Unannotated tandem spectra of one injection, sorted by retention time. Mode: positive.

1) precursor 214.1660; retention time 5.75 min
++ [4–15 %]: m/z 77.0428 / 89.0430 / 103.0592 / 116.0521 / 125.0761 / 133.0882 / 134.1018 / 154.0685 / 157.0930 / 158.1024 / 165.0730 / 169.0933 / 170.1036 / 171.1078 / 182.1056 / 186.1357 / 190.0769 / 197.1215 / 198.1297 / 199.1445
+++ [15–50 %]: m/z 91.0580 / 106.0687 / 115.0559 / 117.0644 / 119.0734 / 128.0642 / 130.0685 / 131.0769 / 143.0786 / 144.0862 / 146.0998 / 156.0903 / 172.1170 / 184.1165 / 189.0743
++++ [> 50 %]: m/z 118.0697

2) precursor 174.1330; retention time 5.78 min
++ [4–15 %]: m/z 77.0412 / 89.0411 / 90.0477 / 94.0677 / 102.0462 / 103.0586 / 104.0548 / 110.0509 / 122.0604 / 123.0589 / 129.0739 / 133.0897 / 142.0684 / 145.0893 / 152.0617 / 154.0704 / 156.0870 / 159.1084 / 167.0757
+++ [15–50 %]: m/z 93.0619 / 106.0681 / 115.0559 / 116.0568 / 119.0758 / 127.0572 / 128.0606 / 131.0768 / 132.0856 / 143.0766 / 158.1010 / 168.0838
++++ [> 50 %]: m/z 91.0574 / 117.0617 / 118.0686 / 130.0692 / 144.0853

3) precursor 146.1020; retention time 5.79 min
++ [4–15 %]: m/z 58.0706 / 63.0249 / 66.0510 / 71.0775 / 76.0336 / 78.0388 / 78.9859 / 93.0585 / 97.0534 / 104.9616 / 106.0034 / 111.0611 / 114.0523 / 115.0541 / 117.0644 / 119.0721 / 123.0604 / 127.0579 / 128.0616 / 129.0764 / 131.0802 / 141.0785 / 142.0668 / 143.0732
+++ [15–50 %]: m/z 91.0499 / 105.9593 / 106.9612
++++ [> 50 %]: m/z 62.9337 / 64.9298 / 103.9565

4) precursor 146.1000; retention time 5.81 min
+ [≤ 4 %]: m/z 110.0551 / 119.0786 / 128.0686 / 132.1057
++ [4–15 %]: m/z 73.0951 / 77.0448 / 89.0471 / 91.0615 / 105.9581 / 105.9670 / 115.0498 / 117.0629 / 130.0643 / 130.0795 / 142.0651
+++ [15–50 %]: m/z 62.9335
++++ [> 50 %]: m/z 64.9295 / 103.9593

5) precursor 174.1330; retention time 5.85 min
++ [4–15 %]: m/z 78.9855 / 89.0420 / 90.0520 / 92.0566 / 104.0541 / 110.0508 / 114.0486 / 119.0737 / 120.0833 / 120.0956 / 121.0335 / 123.0706 / 129.0678 / 142.0858 / 154.0696 / 159.1127 / 166.0723
+++ [15–50 %]: m/z 77.0418 / 106.0637 / 116.0547 / 117.0617 / 122.0629 / 128.0596 / 131.0780 / 132.0827 / 140.9436 / 143.0790 / 145.0913 / 151.0558 / 158.1033
++++ [> 50 %]: m/z 91.0568 / 93.0570 / 115.0567 / 118.0670 / 130.0687 / 144.0870

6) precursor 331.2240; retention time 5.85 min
+ [≤ 4 %]: m/z 159.1221 / 196.1211 / 211.8585 / 213.0096 / 224.1389 / 243.0208 / 273.1411 / 303.1825 / 314.2319
++ [4–15 %]: m/z 89.0854 / 91.0580 / 93.0739 / 130.0683 / 131.0815 / 147.1184 / 156.0725 / 157.0945 / 159.1018 / 185.1203 / 216.9382 / 220.8763 / 227.8863 / 231.0584 / 260.1400 / 275.1581 / 286.1538 / 288.1700 / 299.1692 / 300.1758 / 302.1866 / 317.2090
+++ [15–50 %]: m/z 158.1054 / 171.1105 / 315.1900
++++ [> 50 %]: m/z 301.1745 / 331.2280

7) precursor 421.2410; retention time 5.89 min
++ [4–15 %]: m/z 71.9009 / 88.0807 / 95.0547 / 95.0906 / 119.0895 / 123.0836 / 141.0937 / 146.8081 / 147.9839 / 158.0918 / 160.0528 / 163.1612 / 168.1370 / 199.0096 / 203.0583 / 221.0482 / 222.0667 / 236.8808 / 303.8725 / 309.2987 / 318.8681 / 330.8338 / 340.8772 / 343.2209 / 346.8128 / 347.8254 / 362.1051 / 391.2109 / 403.2961 / 406.3419
+++ [15–50 %]: m/z 221.0613 / 299.8550 / 321.1523
++++ [> 50 %]: m/z 146.9841

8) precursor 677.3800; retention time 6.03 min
+ [≤ 4 %]: m/z 113.0614 / 127.0396 / 155.0685 / 156.0854 / 169.0864 / 170.1005 / 171.0686 / 174.1252 / 183.1057 / 186.0980 / 193.1055 / 199.0992 / 201.1140 / 210.2594 / 214.1181 / 215.0811 / 215.1049 / 228.0197 / 230.1229 / 243.1267 / 244.1271 / 245.1283 / 273.1314 / 280.1044 / 280.7280 / 331.1845 / 350.1905 / 356.2487 / 431.1429 / 453.6963 / 490.7555 / 572.1865 / 576.8240 / 606.4222
++ [4–15 %]: m/z 259.1181
++++ [> 50 %]: m/z 677.3803

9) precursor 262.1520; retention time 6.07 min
+ [≤ 4 %]: m/z 77.0358 / 77.0470 / 106.0658 / 107.0509 / 145.0699 / 146.0663 / 146.0774 / 147.0726 / 159.0833 / 160.0763 / 172.0777 / 202.1354 / 205.0720 / 206.0803 / 219.0934
++ [4–15 %]: m/z 144.0833 / 146.0986 / 173.0846 / 188.1108 / 202.1216 / 203.1378 / 204.1404 / 248.1266
+++ [15–50 %]: m/z 186.0970 / 187.1055 / 232.1022 / 247.1238
++++ [> 50 %]: m/z 246.1194

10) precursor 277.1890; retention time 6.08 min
++ [4–15 %]: m/z 104.9628 / 108.0553 / 115.0607 / 134.9057 / 134.9177 / 135.0787 / 142.0806 / 151.9218 / 153.0796 / 156.0848 / 159.1217 / 173.0438 / 176.1194 / 177.9053 / 178.1048 / 189.1312 / 198.9398 / 217.1687 / 237.1856
+++ [15–50 %]: m/z 91.0549 / 123.0477 / 150.9188 / 161.0971 / 167.9193 / 168.9274 / 176.1497 / 195.9196 / 201.0535 / 218.1639 / 219.1448 / 236.1782
++++ [> 50 %]: m/z 132.9070 / 133.9144 / 149.9057 / 179.1116 / 235.1738

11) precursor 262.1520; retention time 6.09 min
+ [≤ 4 %]: m/z 91.0583 / 117.0719 / 118.0684 / 127.0444 / 130.0709 / 131.0539 / 131.0759 / 131.0930 / 145.0915 / 146.0704 / 146.1019 / 147.1294 / 160.0777 / 160.1187 / 161.9126 / 162.1026 / 188.1154 / 206.0905 / 234.1027
++ [4–15 %]: m/z 115.0650 / 186.0964 / 187.1031 / 203.1354 / 204.1389 / 205.0798 / 232.1014
+++ [15–50 %]: m/z 262.1497
++++ [> 50 %]: m/z 246.1189 / 247.1241

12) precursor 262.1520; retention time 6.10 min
+ [≤ 4 %]: m/z 91.0570 / 93.0648 / 102.0497 / 146.0538 / 153.0761 / 161.1025 / 162.1088 / 175.1234 / 202.1323
++ [4–15 %]: m/z 145.0926 / 146.0997 / 160.0830 / 186.0941 / 187.1055 / 191.0883 / 203.1349 / 206.0907 / 232.1036 / 233.1085
+++ [15–50 %]: m/z 247.1283 / 262.1504
++++ [> 50 %]: m/z 246.1197

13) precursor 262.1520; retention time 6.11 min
+ [≤ 4 %]: m/z 95.0878 / 118.0722 / 119.0465 / 132.0795 / 134.9122 / 144.1133 / 174.0917 / 186.0891 / 186.0963 / 196.8877 / 203.1547 / 204.1401 / 205.9327 / 208.1187 / 248.1231
++ [4–15 %]: m/z 143.0876 / 145.0680 / 146.0645 / 158.1091 / 158.9699 / 173.0834 / 178.0114 / 186.1057 / 187.1055 / 188.1105 / 205.0844 / 205.1150 / 206.0883 / 220.0966 / 233.1058 / 234.1065 / 247.1601
+++ [15–50 %]: m/z 203.1341 / 232.0964
++++ [> 50 %]: m/z 246.1181 / 247.1221

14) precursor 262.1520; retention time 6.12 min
+ [≤ 4 %]: m/z 71.0374 / 118.0669 / 131.0866 / 133.9156 / 147.0670 / 149.0785 / 153.1321 / 173.0883 / 174.0866 / 174.1040 / 183.0756 / 183.8426 / 188.1026 / 188.1129 / 193.0006 / 193.0660 / 202.1308 / 205.0962 / 231.2400 / 233.1208 / 243.8754
++ [4–15 %]: m/z 116.0551 / 127.0595 / 130.0695 / 146.0969 / 176.1514 / 186.0954 / 204.1447 / 205.0862 / 219.0226 / 232.0985 / 233.1071
+++ [15–50 %]: m/z 187.0989 / 203.1368 / 247.1264
++++ [> 50 %]: m/z 246.1184

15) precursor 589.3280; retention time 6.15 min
+ [≤ 4 %]: m/z 111.0414 / 112.0456 / 112.0558 / 156.0764 / 161.0696 / 215.0906 / 221.1588 / 227.1447 / 230.1078 / 242.1693 / 243.1361 / 281.1406 / 306.1643 / 310.1194 / 320.2441 / 365.1366 / 368.2221 / 423.2130 / 424.2169 / 432.2302 / 439.2204 / 464.9631 / 486.2415 / 486.2610 / 487.7791 / 504.1656 / 516.7907 / 522.1548 / 524.8887
++ [4–15 %]: m/z 142.0682 / 155.0710 / 171.0644 / 172.0759 / 174.1422 / 298.8091
++++ [> 50 %]: m/z 589.3273

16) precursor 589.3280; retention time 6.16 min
+ [≤ 4 %]: m/z 51.0253 / 98.0395 / 105.0345 / 112.0525 / 128.0677 / 169.0860 / 179.1409 / 198.1150 / 199.0891 / 200.0978 / 243.1237 / 287.2893 / 303.1451 / 305.1527 / 307.2258 / 325.2350 / 367.0885 / 396.8988 / 418.1061 / 447.1667 / 449.7580 / 479.2901 / 488.2462 / 515.9210 / 542.2001
++ [4–15 %]: m/z 97.1106 / 111.0459 / 142.0676 / 200.1086 / 220.1236 / 278.1292 / 336.2421 / 452.7817 / 516.7690
+++ [15–50 %]: m/z 171.0590
++++ [> 50 %]: m/z 589.3264

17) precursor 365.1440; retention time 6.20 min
+++ [15–50 %]: m/z 57.0729 / 77.0359 / 83.0523 / 91.0515 / 93.0791 / 100.1117 / 103.9565 / 105.0409 / 105.0729 / 109.0696 / 110.0655 / 116.0541 / 117.0765 / 122.0611 / 123.1217 / 134.0629 / 158.1069 / 165.1354 / 169.1078 / 173.1196 / 179.1115 / 198.1485 / 223.9974 / 224.2073 / 247.8869 / 253.8551 / 266.0943 / 267.8616 / 277.9897 / 310.1940 / 320.2492 / 348.1433
++++ [> 50 %]: m/z 95.0878 / 129.0747 / 247.0849 / 322.2889

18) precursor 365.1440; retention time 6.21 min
+++ [15–50 %]: m/z 86.0671 / 95.0895 / 107.0835 / 109.0747 / 112.1154 / 119.0928 / 123.0892 / 128.8809 / 132.0922 / 137.1073 / 171.1240 / 183.9803 / 184.1787 / 191.9680 / 210.1024 / 213.1249 / 220.1751 / 240.0357 / 241.0314 / 249.1580 / 252.2035 / 261.9842 / 263.0401 / 265.1255 / 277.9044 / 289.8309 / 337.2227
++++ [> 50 %]: m/z 81.0707 / 105.0353 / 134.1044 / 156.0912 / 169.0390 / 253.1395 / 277.9987 / 278.9140 / 289.8464

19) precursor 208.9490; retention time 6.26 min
+ [≤ 4 %]: m/z 79.0392 / 89.9995 / 123.0358
++ [4–15 %]: m/z 72.0476 / 78.0074 / 79.0481 / 80.9823 / 80.9933 / 102.0408 / 104.9610 / 105.9565 / 105.9655 / 106.0000 / 120.9561 / 122.9607 / 125.0746 / 128.0524 / 132.0576 / 138.9699 / 146.0642 / 194.0946
+++ [15–50 %]: m/z 79.9920 / 100.0234 / 120.0531
++++ [> 50 %]: m/z 78.9891

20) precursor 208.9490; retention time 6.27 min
+ [≤ 4 %]: m/z 60.9774 / 80.9825 / 84.9637 / 102.0410 / 113.9722 / 123.0304 / 128.9542 / 129.0649 / 148.9548 / 150.0733 / 164.0681 / 173.0776
++ [4–15 %]: m/z 70.0675 / 71.0661 / 78.0061 / 81.0764 / 105.0808 / 120.9595 / 122.0294 / 122.9517 / 138.9665 / 195.0647
+++ [15–50 %]: m/z 72.0472 / 96.9634 / 120.0496 / 132.0502 / 146.0659 / 148.0603
++++ [> 50 %]: m/z 78.9889

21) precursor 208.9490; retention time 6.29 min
+ [≤ 4 %]: m/z 79.9980 / 80.9830 / 96.9580 / 102.9565 / 104.0452 / 104.0579 / 118.0690 / 120.0589 / 122.0269 / 122.9547 / 130.0418 / 131.0359 / 145.0934
++ [4–15 %]: m/z 70.0670 / 77.9991 / 79.9873 / 84.9614 / 96.9667 / 102.0359 / 104.0216 / 106.0045 / 107.0526 / 120.9553 / 122.0505 / 124.1206 / 138.9671 / 139.9671 / 150.0677 / 167.0603
+++ [15–50 %]: m/z 72.0477 / 100.0275
++++ [> 50 %]: m/z 78.9880

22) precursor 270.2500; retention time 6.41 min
+ [≤ 4 %]: m/z 55.0577 / 69.0800 / 81.9608 / 83.0938 / 86.0690 / 89.0837 / 101.0663 / 109.0810 / 109.1029 / 122.9568 / 129.0817 / 131.0887 / 142.9131 / 144.0832 / 150.9261 / 157.0963 / 168.9334 / 198.9409 / 228.1460 / 228.2370 / 235.1008 / 249.0185 / 254.1042 / 270.2485
++ [4–15 %]: m/z 70.0686 / 71.0866 / 92.0586 / 95.0631 / 95.0957 / 120.9500 / 120.9598 / 150.9147 / 156.9714 / 261.0974
+++ [15–50 %]: m/z 132.9070
++++ [> 50 %]: m/z 88.0799

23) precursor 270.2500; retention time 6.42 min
+ [≤ 4 %]: m/z 71.0909 / 79.0582 / 107.0823 / 107.0884 / 107.0943 / 109.1032 / 121.1030 / 122.1114 / 139.9744 / 145.1047 / 168.9281 / 171.1177 / 172.8699 / 183.1270 / 210.1371 / 215.0972 / 223.8923 / 223.9719 / 224.1709 / 244.2750 / 265.1578
++ [4–15 %]: m/z 77.0406 / 81.0742 / 95.0886 / 120.9568 / 132.9083 / 138.9651 / 148.9250 / 150.9179 / 212.1776
+++ [15–50 %]: m/z 226.1262
++++ [> 50 %]: m/z 88.0792

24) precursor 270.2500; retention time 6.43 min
++ [4–15 %]: m/z 69.0730 / 70.0667 / 71.0869 / 72.9420 / 76.9301 / 79.0587 / 84.0945 / 91.0589 / 95.0873 / 96.0958 / 99.0738 / 107.0870 / 119.0899 / 120.9622 / 121.1081 / 124.0992 / 132.9047 / 135.1182 / 138.9693 / 140.0074 / 144.0872 / 149.0894 / 150.9185 / 157.0706 / 158.0915 / 158.2084 / 161.0628 / 163.0981 / 171.1189 / 172.1162 / 175.0468 / 184.1016 / 198.9345 / 225.1338
+++ [15–50 %]: m/z 89.0813
++++ [> 50 %]: m/z 88.0794

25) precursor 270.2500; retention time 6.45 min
+ [≤ 4 %]: m/z 71.9351 / 82.8749 / 97.1079
++ [4–15 %]: m/z 70.0663 / 79.0573 / 94.0656 / 95.0874 / 99.0445 / 100.9630 / 109.1070 / 115.9644 / 116.9547 / 121.9571 / 122.9553 / 129.0824 / 138.9635 / 150.9135 / 166.0821 / 168.9285 / 173.1442 / 173.9337 / 174.0904 / 182.1214 / 198.9350 / 214.1578
+++ [15–50 %]: m/z 132.9086
++++ [> 50 %]: m/z 88.0784

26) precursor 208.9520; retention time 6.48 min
++ [4–15 %]: m/z 79.9865 / 80.9862 / 100.0234 / 102.0380 / 104.0221 / 104.9574 / 105.9990 / 121.0577 / 121.9612 / 122.9503 / 137.0796 / 138.0837 / 139.9726 / 142.0689 / 143.0665 / 146.0688 / 147.0787 / 152.0724
+++ [15–50 %]: m/z 72.0462 / 78.0047 / 83.0651 / 120.0534 / 120.9596 / 138.9700
++++ [> 50 %]: m/z 78.9876

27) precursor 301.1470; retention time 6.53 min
+ [≤ 4 %]: m/z 135.0219 / 139.0943 / 139.9817 / 154.0661 / 168.9905 / 192.0642 / 200.8729 / 224.0416 / 224.0525 / 225.1495 / 228.0937 / 238.0659 / 268.0202 / 270.0073
++ [4–15 %]: m/z 135.0138 / 138.9705 / 212.2428 / 267.0156
+++ [15–50 %]: m/z 108.0072 / 122.0070 / 166.9884 / 167.9828
++++ [> 50 %]: m/z 165.9810

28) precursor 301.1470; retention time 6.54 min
+ [≤ 4 %]: m/z 89.0315 / 92.9822 / 102.0346 / 110.0628 / 122.0122 / 122.0537 / 140.9748 / 145.0678 / 165.9607 / 168.9766 / 179.7892 / 225.0629 / 274.1082 / 275.1226
++ [4–15 %]: m/z 79.0592 / 90.0369 / 96.0064 / 102.0428 / 109.0122 / 133.0007 / 135.0162 / 138.9716 / 166.0171 / 267.0160 / 268.0119
+++ [15–50 %]: m/z 108.0066 / 166.9888
++++ [> 50 %]: m/z 165.9846

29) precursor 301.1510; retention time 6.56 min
+ [≤ 4 %]: m/z 123.0170 / 150.0687 / 192.0042 / 197.9560 / 209.8779 / 237.0514 / 268.0178 / 269.1297 / 270.0072
++ [4–15 %]: m/z 135.0176 / 138.9695 / 167.9803 / 168.9795 / 224.0414 / 257.0280 / 267.0165
+++ [15–50 %]: m/z 108.0063 / 122.0093 / 166.9868
++++ [> 50 %]: m/z 165.9819

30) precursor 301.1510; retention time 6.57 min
+ [≤ 4 %]: m/z 81.9912 / 166.1628 / 168.9812 / 218.8845
++ [4–15 %]: m/z 88.0741 / 91.0458 / 102.0405 / 135.0201 / 138.9702 / 139.9813 / 167.9795 / 267.0125
+++ [15–50 %]: m/z 108.0073 / 122.0101 / 166.9891
++++ [> 50 %]: m/z 165.9828

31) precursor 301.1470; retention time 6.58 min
+ [≤ 4 %]: m/z 109.0116 / 135.1170 / 168.9808 / 198.0351 / 207.8851 / 232.0926 / 256.2665 / 263.1372 / 288.1229
++ [4–15 %]: m/z 108.0082 / 123.0170 / 123.9985 / 135.0201 / 138.9715 / 144.1021 / 168.9992 / 225.0513 / 267.0065 / 267.0291 / 268.0186 / 269.0258 / 275.1071
+++ [15–50 %]: m/z 122.0093 / 166.9911
++++ [> 50 %]: m/z 165.9835

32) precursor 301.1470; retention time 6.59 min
+ [≤ 4 %]: m/z 109.1054 / 142.8761 / 167.9981 / 192.0788 / 193.0018 / 218.7954 / 252.0126 / 266.0185 / 283.8516 / 285.1592 / 288.1506
++ [4–15 %]: m/z 91.0546 / 102.0380 / 109.0127 / 122.0127 / 123.0189 / 133.8910 / 135.0183 / 167.9765 / 224.0431 / 225.0499 / 267.0058
+++ [15–50 %]: m/z 108.0076 / 166.9876
++++ [> 50 %]: m/z 165.9823

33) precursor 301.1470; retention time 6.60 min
++ [4–15 %]: m/z 109.0112 / 110.0012 / 128.0714 / 135.0196 / 138.9721 / 141.9720 / 144.1031 / 154.0724 / 164.9725 / 167.1844 / 167.9840 / 168.9840 / 172.1281 / 179.1131 / 196.1177 / 203.1340 / 203.8563 / 208.8920 / 209.8672 / 224.0485 / 225.0470 / 227.8916 / 251.9774 / 260.1283 / 266.0337 / 273.1436 / 283.0464 / 283.0739 / 287.0632 / 288.1265 / 288.8928 / 289.1155
+++ [15–50 %]: m/z 108.0069 / 122.0093 / 166.9901
++++ [> 50 %]: m/z 165.9809

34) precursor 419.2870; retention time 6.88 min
+ [≤ 4 %]: m/z 92.0614 / 121.0127 / 167.0884
++ [4–15 %]: m/z 184.9539 / 256.0286
+++ [15–50 %]: m/z 419.2838
++++ [> 50 %]: m/z 91.0572

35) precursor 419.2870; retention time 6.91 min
+ [≤ 4 %]: m/z 105.0793 / 142.0729 / 155.0748 / 166.9760 / 179.0936 / 194.1108 / 198.1306 / 223.1095 / 254.0648 / 295.1572 / 319.8748 / 333.1667 / 380.0646 / 382.0664
++ [4–15 %]: m/z 92.0620 / 121.0151 / 150.0337 / 171.0661 / 184.9587 / 256.0243 / 293.1459
++++ [> 50 %]: m/z 91.0583 / 419.2885

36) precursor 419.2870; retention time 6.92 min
+ [≤ 4 %]: m/z 112.0535 / 121.0142 / 127.0383 / 155.0715 / 165.0731 / 185.9590 / 186.9509 / 188.0810 / 193.0961 / 196.0292 / 213.1471 / 224.2719 / 256.0252 / 343.8239 / 380.0695 / 389.2441
++ [4–15 %]: m/z 92.0610 / 171.0728 / 184.9565 / 293.1384 / 333.1740
++++ [> 50 %]: m/z 91.0581 / 419.2869

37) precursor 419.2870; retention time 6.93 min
+ [≤ 4 %]: m/z 68.0224 / 92.0611 / 112.0538 / 116.0597 / 121.0138 / 123.1196 / 126.0662 / 142.0630 / 147.1125 / 152.9817 / 157.0959 / 159.0382 / 166.0764 / 167.0146 / 171.0701 / 173.0897 / 175.9991 / 184.9504 / 186.9557 / 188.0857 / 193.0983 / 198.1371 / 202.9485 / 202.9656 / 250.1807 / 274.1270 / 279.0051 / 293.1400 / 298.3125 / 301.1766 / 333.1532 / 338.2912 / 360.8232
++ [4–15 %]: m/z 333.1797
+++ [15–50 %]: m/z 91.0574
++++ [> 50 %]: m/z 419.2870

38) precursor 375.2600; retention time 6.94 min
++ [4–15 %]: m/z 79.0565 / 93.0733 / 111.0435 / 121.0361 / 127.0446 / 129.0392 / 131.0947 / 141.0411 / 149.0288 / 156.0934 / 158.1069 / 179.9393 / 208.1380 / 214.1640 / 249.1138 / 264.1514 / 288.8671 / 289.8431 / 290.1449
++++ [> 50 %]: m/z 375.2578

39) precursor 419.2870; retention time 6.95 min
+ [≤ 4 %]: m/z 92.0593 / 99.0481 / 105.0371 / 111.0490 / 112.0512 / 142.0658 / 142.9548 / 155.0058 / 155.0737 / 166.0889 / 171.0632 / 184.9538 / 184.9713 / 197.1934 / 199.0678 / 199.0973 / 205.1060 / 231.0260 / 246.1147 / 256.0225 / 257.0390 / 265.1722 / 273.8530 / 294.1463 / 297.8615 / 316.0717 / 326.8762 / 333.1709 / 342.8072 / 345.8260 / 380.0570
++ [4–15 %]: m/z 91.0581 / 293.1439
++++ [> 50 %]: m/z 419.2856

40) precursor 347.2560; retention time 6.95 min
+ [≤ 4 %]: m/z 134.1004 / 146.0982 / 331.2251
++ [4–15 %]: m/z 117.0608 / 118.0691 / 130.0690 / 144.0857 / 145.0925 / 158.1023 / 159.1083 / 175.1360 / 317.2030 / 347.2550
+++ [15–50 %]: m/z 132.0847
++++ [> 50 %]: m/z 174.1332

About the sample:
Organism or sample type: Rhizoctonia solani
Acquired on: Xevo G2 Q-Tof
Preparation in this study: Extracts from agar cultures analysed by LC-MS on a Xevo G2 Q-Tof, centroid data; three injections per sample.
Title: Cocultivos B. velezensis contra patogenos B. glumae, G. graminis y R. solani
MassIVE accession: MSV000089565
